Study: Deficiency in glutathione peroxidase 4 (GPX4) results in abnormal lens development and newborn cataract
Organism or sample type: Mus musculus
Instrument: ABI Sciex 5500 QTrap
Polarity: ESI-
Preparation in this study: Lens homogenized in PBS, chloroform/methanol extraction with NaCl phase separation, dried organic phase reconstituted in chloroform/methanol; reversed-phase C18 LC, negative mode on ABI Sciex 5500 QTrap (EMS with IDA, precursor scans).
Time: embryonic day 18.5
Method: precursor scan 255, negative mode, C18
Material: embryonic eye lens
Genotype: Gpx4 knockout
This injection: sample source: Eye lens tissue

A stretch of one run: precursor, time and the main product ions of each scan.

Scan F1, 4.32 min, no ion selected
607.6=0.05,
540.3=1.00,
532.9=0.04,
492.2=0.15,
480.8=0.34,
452.2=0.11,
439.2=0.05,
430.0=0.03,
418.7=0.06,
403.3=0.16,
392.0=0.08,
387.5=0.04,
382.4=0.04,
366.0=0.05,
358.9=0.31,
348.0=0.03,
343.8=0.07,
320.9=0.09

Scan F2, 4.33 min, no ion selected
540.3=1.00,
524.4=0.06,
518.6=0.07,
489.0=0.10,
480.2=0.63,
452.3=0.19,
430.3=0.08,
426.9=0.52,
399.8=0.12,
378.8=0.10,
357.7=0.14,
344.6=0.07,
340.7=0.19,
322.5=0.26

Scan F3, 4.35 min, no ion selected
806.6=0.05,
778.5=0.07,
675.0=0.03,
540.2=1.00,
530.3=0.15,
525.5=0.03,
492.2=0.04,
480.3=0.14,
470.2=0.04,
452.2=0.14,
367.8=0.08,
354.9=0.05,
302.8=0.09

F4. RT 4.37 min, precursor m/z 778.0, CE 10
777.9=1.00,
757.9=0.40,
737.9=0.20,
717.8=0.27,
697.9=0.35,
678.0=0.25,
657.9=0.53,
637.9=0.27,
630.0=0.33,
618.0=0.23,
591.9=0.29,
589.9=0.24,
555.9=0.23,
553.9=0.20,
533.9=0.22,
505.9=0.27,
501.9=0.20,
461.0=0.26

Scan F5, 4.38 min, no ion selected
553.4=0.04,
540.2=1.00,
511.7=0.10,
480.3=0.76,
465.3=0.18,
452.3=0.16,
418.3=0.05,
410.8=0.03,
404.8=0.05,
389.2=0.10,
380.0=0.08,
375.6=0.04,
366.7=0.09,
358.7=0.06,
355.0=0.12,
341.0=0.16,
318.0=0.20,
301.8=0.09

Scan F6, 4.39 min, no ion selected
819.3=0.07,
628.0=0.12,
586.8=0.04,
554.8=0.08,
540.3=1.00,
471.3=0.02,
464.0=0.03,
452.2=0.16,
427.0=0.07,
406.0=0.03,
400.0=0.03,
369.0=0.03,
358.8=0.07,
346.4=0.08,
338.8=0.41,
301.2=0.07

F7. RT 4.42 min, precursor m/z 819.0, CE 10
818.9=0.45,
798.9=0.40,
738.9=0.39,
698.9=0.24,
678.9=0.21,
658.9=0.20,
652.9=0.20,
634.9=0.20,
630.9=0.22,
618.9=0.25,
614.9=0.28,
589.0=0.26,
575.0=0.23,
540.9=0.19,
495.0=0.25,
473.2=1.00,
383.0=0.20,
381.0=0.21

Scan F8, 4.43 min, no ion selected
971.3=0.03,
718.2=0.06,
556.2=0.02,
540.1=1.00,
480.7=0.11,
451.9=0.23,
426.9=0.08,
400.8=0.02,
394.5=0.02,
380.0=0.04,
369.3=0.10,
360.7=0.12,
341.3=0.04,
320.8=0.04,
303.5=0.06

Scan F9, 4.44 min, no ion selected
804.4=0.05,
778.8=0.06,
577.0=0.09,
540.3=1.00,
492.1=0.17,
480.9=0.12,
452.0=0.25,
403.3=0.26,
390.0=0.09,
379.0=0.14,
343.8=0.06,
322.3=0.19,
318.2=0.05,
304.0=0.06

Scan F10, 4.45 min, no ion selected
756.0=0.25,
552.8=0.05,
540.4=1.00,
481.0=0.19,
454.2=0.05,
444.0=0.05,
427.0=0.03,
423.4=0.38,
410.0=0.11,
404.5=0.29,
398.1=0.26,
383.2=0.14,
377.2=0.30,
358.7=0.52,
338.2=0.26,
321.5=0.79,
314.1=0.18

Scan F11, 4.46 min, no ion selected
797.0=0.04,
756.0=0.08,
540.6=1.00,
531.0=0.10,
513.6=0.09,
484.0=0.05,
480.2=0.25,
452.1=0.15,
404.3=0.16,
391.2=0.04,
385.0=0.11,
382.0=0.04,
359.0=0.55,
339.0=0.07,
334.5=0.15,
320.0=0.09,
302.8=0.20

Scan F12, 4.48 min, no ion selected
540.3=1.00,
523.2=0.09,
483.5=0.15,
480.3=0.05,
452.1=0.13,
422.9=0.33,
403.9=0.15,
389.6=0.04,
382.9=0.11,
359.0=0.34,
338.9=0.06,
322.3=0.07

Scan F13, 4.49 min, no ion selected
608.0=0.04,
568.0=0.15,
540.2=1.00,
507.0=0.08,
480.6=0.24,
451.0=0.06,
432.7=0.16,
423.4=0.28,
399.6=0.58,
388.0=0.08,
379.2=0.04,
359.0=0.18,
342.6=0.06,
338.8=0.10,
322.5=0.21

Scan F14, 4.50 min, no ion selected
730.2=0.02,
665.5=0.03,
540.4=1.00,
480.2=0.05,
452.2=0.02,
440.8=0.02,
424.6=0.27,
359.2=0.02,
339.9=0.07,
301.1=0.04

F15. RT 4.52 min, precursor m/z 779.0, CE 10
778.9=1.00,
758.9=0.57,
738.9=0.38,
718.9=0.57,
699.0=0.61,
678.9=0.51,
658.9=0.53,
638.9=0.30,
583.0=0.50,
574.9=0.50,
572.9=0.73,
555.0=0.47,
552.9=0.32,
534.9=0.44,
514.9=0.31,
513.0=0.30,
504.9=0.35,
341.0=0.28

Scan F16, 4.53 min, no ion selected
778.5=0.03,
716.7=0.02,
578.5=0.09,
558.0=0.12,
540.6=1.00,
509.5=0.17,
480.6=0.12,
451.8=0.21,
404.9=0.22,
392.0=0.06,
387.4=0.09,
358.7=0.51,
339.8=0.22,
320.3=0.02,
314.3=0.02,
302.0=0.03

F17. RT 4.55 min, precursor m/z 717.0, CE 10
716.9=1.00,
676.9=0.27,
656.9=0.36,
636.9=0.25,
616.9=0.41,
596.8=0.55,
576.9=0.27,
556.8=0.36,
533.0=0.31,
492.9=0.27,
460.9=0.43,
456.9=0.37,
448.9=0.33,
415.0=0.29,
408.9=0.25,
378.9=0.26,
337.0=0.24,
335.0=0.24

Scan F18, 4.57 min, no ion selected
717.2=0.03,
561.3=0.12,
540.3=1.00,
532.1=0.08,
480.2=0.10,
452.7=0.09,
423.4=0.08,
418.7=0.09,
359.5=0.18,
339.0=0.21,
320.0=0.13,
300.5=0.09

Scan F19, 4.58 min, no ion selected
656.5=0.07,
637.0=0.07,
556.8=0.14,
540.2=1.00,
529.8=0.06,
480.2=0.15,
437.2=0.06,
389.5=0.38,
380.6=0.07,
368.7=0.03,
341.6=0.06,
335.0=0.09,
324.6=0.07,
316.0=0.05,
301.7=0.05

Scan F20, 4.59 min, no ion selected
777.4=0.04,
707.5=0.02,
693.6=0.06,
657.2=0.09,
540.6=1.00,
480.3=0.09,
469.6=0.10,
404.0=0.02,
393.0=0.11,
358.3=0.13,
339.2=0.04,
322.6=0.11

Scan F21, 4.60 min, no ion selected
704.6=0.08,
561.8=0.06,
540.3=1.00,
534.4=0.04,
514.0=0.09,
480.5=0.15,
452.2=0.03,
448.0=0.03,
428.5=0.15,
384.8=0.11,
379.2=0.06,
370.4=0.07,
358.9=0.21,
339.0=0.15,
334.5=0.11,
323.0=0.19

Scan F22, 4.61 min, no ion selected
628.0=0.07,
586.6=0.02,
540.2=1.00,
532.0=0.05,
480.1=0.07,
455.0=0.04,
441.5=0.09,
403.6=0.02,
378.6=0.10,
368.8=0.03,
339.3=0.03,
318.5=0.16,
303.4=0.03

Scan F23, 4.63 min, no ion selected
591.3=0.02,
551.0=0.03,
540.3=1.00,
512.3=0.02,
480.6=0.17,
469.6=0.04,
393.0=0.30,
371.5=0.12,
358.2=0.50,
340.8=0.36,
320.0=0.06,
301.4=0.12

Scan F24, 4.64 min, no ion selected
621.6=0.05,
573.6=0.13,
540.2=1.00,
480.4=0.19,
476.0=0.04,
466.8=0.09,
443.7=0.16,
424.6=0.29,
406.0=0.11,
402.2=0.14,
387.3=0.11,
362.6=0.04,
355.4=0.04,
339.0=0.09,
335.4=0.05,
323.0=0.08,
314.2=0.04,
302.0=0.20

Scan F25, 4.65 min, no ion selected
761.6=0.05,
572.8=0.05,
558.2=0.04,
540.5=1.00,
480.1=0.14,
452.6=0.03,
426.2=0.18,
404.8=0.05,
400.6=0.06,
378.0=0.08,
368.8=0.08,
359.6=0.05,
351.6=0.12,
340.5=0.04,
324.0=0.04,
319.4=0.03,
301.6=0.03

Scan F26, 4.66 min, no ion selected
761.4=0.04,
614.0=0.04,
600.0=0.02,
582.0=0.05,
569.4=0.03,
540.5=1.00,
515.6=0.05,
492.0=0.04,
480.3=0.20,
452.8=0.13,
422.7=0.07,
401.0=0.02,
393.8=0.03,
359.4=0.03,
338.3=0.04,
322.0=0.04,
302.3=0.06

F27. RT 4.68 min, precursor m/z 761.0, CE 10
760.9=1.00,
740.9=0.62,
720.9=0.45,
700.9=0.46,
681.0=0.48,
660.9=0.54,
640.9=0.39,
620.9=0.28,
600.9=0.34,
576.9=0.31,
561.5=0.25,
536.9=0.39,
517.0=0.26,
513.0=0.28,
473.0=0.32,
458.9=0.35,
407.0=0.25,
383.0=0.31

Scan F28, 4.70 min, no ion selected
804.2=0.08,
664.4=0.03,
540.2=1.00,
480.8=0.06,
452.1=0.28,
400.6=0.03,
393.9=0.12,
387.0=0.13,
357.4=0.21,
340.0=0.02,
318.6=0.06,
312.8=0.06

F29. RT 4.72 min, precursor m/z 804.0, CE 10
804.2=0.05,
803.9=0.08,
783.9=0.09,
763.8=0.05,
743.9=0.09,
703.9=0.07,
683.9=0.10,
663.9=0.05,
639.9=0.06,
619.9=0.05,
537.9=0.05,
474.2=0.17,
473.2=0.05,
464.0=0.04,
451.0=0.05,
437.0=0.04,
368.1=1.00,
341.0=0.04

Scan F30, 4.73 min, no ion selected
660.0=0.05,
614.3=0.06,
599.7=0.05,
540.4=1.00,
508.9=0.06,
480.6=0.32,
472.4=0.04,
452.2=0.08,
423.5=0.06,
408.5=0.02,
378.2=0.03,
359.1=0.14,
338.9=0.02,
321.4=0.02,
303.5=0.03

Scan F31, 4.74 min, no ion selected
777.4=0.04,
761.8=0.02,
558.7=0.04,
540.2=1.00,
527.0=0.04,
480.2=0.35,
452.3=0.05,
401.1=0.06,
358.9=0.05,
324.8=0.02,
318.8=0.02

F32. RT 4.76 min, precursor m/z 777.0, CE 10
776.9=0.26,
756.9=0.18,
716.9=0.12,
696.9=0.12,
676.9=0.13,
657.0=0.14,
636.9=0.21,
633.1=0.10,
593.0=0.16,
572.9=0.13,
555.0=0.14,
552.9=0.11,
532.9=0.18,
513.0=0.13,
474.9=0.18,
474.2=0.18,
473.2=1.00,
451.0=0.18

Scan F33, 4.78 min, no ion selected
540.4=1.00,
521.3=0.03,
480.3=0.13,
452.3=0.16,
401.9=0.04,
387.5=0.05,
379.2=0.02,
359.2=0.09,
339.3=0.07,
322.4=0.06,
301.9=0.06

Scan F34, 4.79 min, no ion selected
778.7=0.03,
764.0=0.05,
608.0=0.03,
540.5=1.00,
480.1=0.18,
452.4=0.12,
445.2=0.04,
427.8=0.04,
380.0=0.03,
358.8=0.05,
344.0=0.04,
322.2=0.04

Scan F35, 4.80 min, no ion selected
540.2=1.00,
497.2=0.03,
480.2=0.13,
452.2=0.06,
401.3=0.04,
398.3=0.04,
360.8=0.13,
340.7=0.03,
323.2=0.03

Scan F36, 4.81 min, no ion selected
595.0=0.02,
540.4=1.00,
515.0=0.02,
480.2=0.14,
452.1=0.07,
444.7=0.06,
410.1=0.03,
391.2=0.04,
342.9=0.07,
302.7=0.04

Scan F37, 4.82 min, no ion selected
540.2=1.00,
525.0=0.02,
480.3=0.10,
452.1=0.13,
444.0=0.06,
402.1=0.03,
392.2=0.02,
360.5=0.04

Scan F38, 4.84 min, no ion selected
707.5=0.07,
540.4=1.00,
524.2=0.03,
513.0=0.02,
480.3=0.27,
452.1=0.24,
444.2=0.04,
426.0=0.24,
401.9=0.09,
391.9=0.04,
377.2=0.02,
358.5=0.10,
321.6=0.05

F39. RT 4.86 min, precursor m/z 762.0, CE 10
762.3=0.52,
761.8=1.00,
701.9=0.57,
675.5=0.52,
622.0=0.41,
612.8=0.46,
575.9=0.26,
563.8=0.22,
561.6=0.96,
523.9=0.22,
505.9=0.39,
478.0=0.35,
452.0=0.57,
437.2=0.33,
426.0=0.50,
423.9=0.30,
335.1=0.33,
322.0=0.39

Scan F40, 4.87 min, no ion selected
540.3=1.00,
493.6=0.02,
480.4=0.07,
452.2=0.02,
399.9=0.03,
391.3=0.11,
358.9=0.03

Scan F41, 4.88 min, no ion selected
743.1=0.02,
540.3=1.00,
490.6=0.02,
480.3=0.23,
452.2=0.05,
444.3=0.04,
400.8=0.03,
393.0=0.04,
321.9=0.04

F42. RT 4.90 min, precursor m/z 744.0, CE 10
743.9=1.00,
723.9=0.54,
703.9=0.74,
684.0=0.38,
644.0=0.43,
583.9=0.38,
580.0=0.33,
559.9=0.54,
537.9=0.28,
534.0=0.33,
523.9=0.35,
467.9=0.33,
434.0=0.31,
420.9=0.29,
419.9=0.36,
387.0=0.56,
375.2=0.53,
301.1=0.28

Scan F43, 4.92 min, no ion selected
540.3=1.00,
531.7=0.03,
511.2=0.03,
490.2=0.04,
480.2=0.10,
451.8=0.11,
444.4=0.04,
358.9=0.07,
322.0=0.06

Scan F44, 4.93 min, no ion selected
540.3=1.00,
531.2=0.05,
524.3=0.03,
490.4=0.06,
480.2=0.20,
464.2=0.09,
452.1=0.16,
444.3=0.18,
405.3=0.06,
392.0=0.06,
379.5=0.03,
359.3=0.04,
342.8=0.07,
319.6=0.03,
314.9=0.02

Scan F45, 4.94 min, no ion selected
540.4=1.00,
490.8=0.09,
480.3=0.05,
451.9=0.03,
444.3=0.08,
423.9=0.04,
399.8=0.02,
338.0=0.03,
315.1=0.04

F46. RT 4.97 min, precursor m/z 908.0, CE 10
907.8=1.00,
847.9=0.38,
807.9=0.37,
767.9=0.42,
744.9=0.37,
681.9=0.51,
676.8=0.31,
665.9=0.31,
651.9=0.42,
643.9=0.35,
592.9=0.61,
536.0=0.39,
518.0=0.39,
506.3=0.37,
396.0=0.34,
373.0=0.46,
336.0=0.39,
305.0=0.38

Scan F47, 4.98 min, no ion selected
728.0=0.11,
639.6=0.04,
606.2=0.08,
540.3=1.00,
532.8=0.06,
524.9=0.11,
490.4=0.07,
480.2=0.31,
452.1=0.17,
444.2=0.11,
399.9=0.21,
392.6=0.04,
385.1=0.04,
358.6=0.09,
355.0=0.06,
340.8=0.07,
323.9=0.05,
315.0=0.10

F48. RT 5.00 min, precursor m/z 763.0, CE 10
762.9=1.00,
742.9=0.28,
722.9=0.30,
642.9=0.30,
638.9=0.34,
622.9=0.54,
617.0=0.30,
598.9=0.33,
578.9=0.28,
558.9=0.28,
541.0=0.35,
527.0=0.33,
498.9=0.35,
462.9=0.30,
430.9=0.28,
418.9=0.33,
400.9=0.27,
397.0=0.28

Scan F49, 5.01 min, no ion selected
553.2=0.04,
540.3=1.00,
531.9=0.02,
490.6=0.06,
480.6=0.16,
457.2=0.02,
452.2=0.19,
444.2=0.15,
428.4=0.03,
408.2=0.04,
399.4=0.06,
359.3=0.02

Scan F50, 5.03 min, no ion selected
773.0=0.08,
540.5=1.00,
524.3=0.03,
490.5=0.04,
480.2=0.21,
471.0=0.02,
452.4=0.63,
444.3=0.16,
423.3=0.09,
399.5=0.04,
394.4=0.03,
358.6=0.06,
314.8=0.02

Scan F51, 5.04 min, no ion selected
553.3=0.02,
540.3=1.00,
490.9=0.02,
480.3=0.25,
452.1=0.52,
444.4=0.11,
423.2=0.11,
391.8=0.03,
358.6=0.08

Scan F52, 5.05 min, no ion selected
540.3=1.00,
532.4=0.04,
507.8=0.03,
480.4=0.32,
452.1=0.72,
444.2=0.17,
423.5=0.12,
358.8=0.02,
341.0=0.04,
315.1=0.03

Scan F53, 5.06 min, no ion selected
776.2=0.02,
640.4=0.02,
540.3=1.00,
521.1=0.06,
512.0=0.07,
490.4=0.04,
480.2=0.22,
452.2=0.73,
444.2=0.06,
429.8=0.03,
423.7=0.15,
393.8=0.02,
379.0=0.03,
339.0=0.03,
302.3=0.03

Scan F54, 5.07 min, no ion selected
751.8=0.03,
540.2=1.00,
480.4=0.08,
452.2=0.16,
444.1=0.02,
422.8=0.04,
359.4=0.03

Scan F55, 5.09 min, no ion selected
540.4=1.00,
530.2=0.05,
519.8=0.06,
490.9=0.04,
480.4=0.24,
452.2=0.67,
444.0=0.04,
424.2=0.08,
378.7=0.06,
359.1=0.07,
341.1=0.04

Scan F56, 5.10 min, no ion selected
804.6=0.04,
552.0=0.05,
540.2=1.00,
531.0=0.05,
520.8=0.02,
501.0=0.02,
480.3=0.38,
452.1=0.23,
444.6=0.09,
423.1=0.03,
411.5=0.03,
404.9=0.03,
362.4=0.02,
358.4=0.07,
351.4=0.04,
340.5=0.12,
303.3=0.05

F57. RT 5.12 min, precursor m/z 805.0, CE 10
804.9=1.00,
784.9=0.82,
764.8=0.39,
724.9=0.49,
704.9=0.35,
684.8=0.51,
679.0=0.42,
640.9=0.32,
623.0=0.39,
618.9=0.33,
601.0=0.44,
598.9=0.32,
561.0=0.39,
513.0=0.46,
473.2=0.47,
461.0=0.33,
339.0=0.61,
309.0=0.33

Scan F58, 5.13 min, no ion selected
778.8=0.07,
657.0=0.02,
594.0=0.07,
586.2=0.05,
556.6=0.03,
540.3=1.00,
484.9=0.04,
480.2=0.47,
452.1=0.14,
446.6=0.12,
420.0=0.03,
398.9=0.09,
378.6=0.04,
358.9=0.09,
354.9=0.03,
333.6=0.02,
324.8=0.03

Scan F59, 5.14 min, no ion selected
540.3=1.00,
536.0=0.02,
491.6=0.04,
480.3=0.18,
452.1=0.06,
428.7=0.04,
385.0=0.03,
359.0=0.06

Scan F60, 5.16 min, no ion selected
778.4=0.04,
715.6=0.05,
540.3=1.00,
490.0=0.03,
480.4=0.33,
452.3=0.18,
437.7=0.05,
425.2=0.03,
419.9=0.03,
400.4=0.02,
386.9=0.02,
358.8=0.05,
340.0=0.04,
314.6=0.05,
302.1=0.03

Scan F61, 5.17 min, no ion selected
720.9=0.07,
540.3=1.00,
480.2=0.28,
461.6=0.04,
452.7=0.15,
440.0=0.07,
410.6=0.07,
379.6=0.10,
367.5=0.03,
359.1=0.14

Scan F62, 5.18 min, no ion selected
776.3=0.03,
540.2=1.00,
531.9=0.06,
507.6=0.11,
489.6=0.08,
480.6=0.27,
452.2=0.04,
443.4=0.06,
438.6=0.02,
419.3=0.09,
405.7=0.05,
397.4=0.02,
380.3=0.06,
362.8=0.06,
359.1=0.12,
339.6=0.06,
322.7=0.17,
302.6=0.08

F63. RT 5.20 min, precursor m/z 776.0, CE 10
776.2=0.06,
775.9=0.15,
735.9=0.07,
695.9=0.11,
671.9=0.08,
655.9=0.05,
611.9=0.05,
606.0=0.05,
556.0=0.08,
494.8=0.07,
441.9=0.08,
417.0=0.08,
404.0=0.04,
397.9=0.05,
390.9=0.05,
335.0=0.08,
300.2=0.41,
299.2=1.00

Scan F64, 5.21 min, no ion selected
806.2=0.04,
778.6=0.03,
627.5=0.04,
618.0=0.05,
540.5=1.00,
480.2=0.28,
465.0=0.05,
443.9=0.07,
422.8=0.04,
419.0=0.07,
406.5=0.03,
400.3=0.06,
392.0=0.03,
378.0=0.03,
359.1=0.07,
345.5=0.03

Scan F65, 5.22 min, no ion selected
560.2=0.08,
540.3=1.00,
492.0=0.04,
480.3=0.27,
472.6=0.02,
450.7=0.05,
442.8=0.06,
421.4=0.04,
415.2=0.03,
379.0=0.05,
367.5=0.03,
358.8=0.10,
354.9=0.05,
331.4=0.09

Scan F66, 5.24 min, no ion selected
807.3=0.08,
794.4=0.06,
540.3=1.00,
531.8=0.03,
493.6=0.03,
480.3=0.26,
466.0=0.07,
453.1=0.16,
442.0=0.02,
424.0=0.09,
418.8=0.15,
404.6=0.03,
378.8=0.04,
363.8=0.12,
359.1=0.08,
352.0=0.02,
339.0=0.07,
301.9=0.08

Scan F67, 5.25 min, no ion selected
666.4=0.14,
645.4=0.03,
626.0=0.14,
540.3=1.00,
510.2=0.22,
480.2=0.36,
453.2=0.16,
443.0=0.14,
426.0=0.16,
402.0=0.03,
399.0=0.07,
377.9=0.17,
359.0=0.20,
340.9=0.14,
320.0=0.13

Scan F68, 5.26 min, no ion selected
778.7=0.07,
557.0=0.20,
540.3=1.00,
491.2=0.03,
480.1=0.25,
444.8=0.05,
433.0=0.05,
419.0=0.10,
400.2=0.11,
386.0=0.07,
364.8=0.03,
358.4=0.15,
339.7=0.07,
333.4=0.07,
319.3=0.12

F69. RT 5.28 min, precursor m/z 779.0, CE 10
779.0=0.54,
778.9=0.49,
758.9=1.00,
738.9=0.94,
698.9=0.72,
678.8=0.50,
614.8=0.45,
594.9=0.99,
578.9=0.64,
554.9=0.38,
534.9=0.96,
490.9=0.41,
486.9=0.37,
438.9=0.43,
423.0=0.58,
367.0=0.47,
361.0=0.55,
329.0=0.60

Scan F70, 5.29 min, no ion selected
694.1=0.17,
540.3=1.00,
480.8=0.76,
452.5=0.24,
404.7=0.19,
398.2=0.25,
359.2=0.31,
346.4=0.07,
321.5=0.22,
314.8=0.15

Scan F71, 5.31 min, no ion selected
559.8=0.08,
540.5=1.00,
489.2=0.04,
484.8=0.16,
480.2=0.37,
472.0=0.14,
452.1=0.06,
444.2=0.05,
428.0=0.15,
419.0=0.21,
406.0=0.08,
392.7=0.03,
386.0=0.08,
378.8=0.05,
358.5=0.39,
340.5=0.51,
334.5=0.04,
315.0=0.20

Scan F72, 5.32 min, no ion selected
777.0=0.19,
713.0=0.06,
540.3=1.00,
532.0=0.14,
493.0=0.15,
480.1=0.09,
472.2=0.06,
452.3=0.14,
441.6=0.07,
399.0=0.10,
370.8=0.07,
358.8=0.30,
342.0=0.03,
318.0=0.06,
304.6=0.04

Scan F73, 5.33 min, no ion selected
803.6=0.08,
744.9=0.05,
540.6=1.00,
534.7=0.11,
496.0=0.10,
480.8=0.76,
467.3=0.02,
447.9=0.25,
418.9=0.48,
406.8=0.08,
398.1=0.10,
386.0=0.04,
382.5=0.10,
358.6=0.16,
341.9=0.14,
314.3=0.19,
301.3=0.21

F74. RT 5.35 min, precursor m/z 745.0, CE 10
745.3=1.00,
744.9=0.38,
724.9=0.10,
704.9=0.12,
684.9=0.12,
644.9=0.14,
624.9=0.12,
604.9=0.08,
600.9=0.10,
560.9=0.12,
544.9=0.08,
540.9=0.08,
501.0=0.13,
480.9=0.09,
460.9=0.08,
406.9=0.08,
369.0=0.11,
361.1=0.09
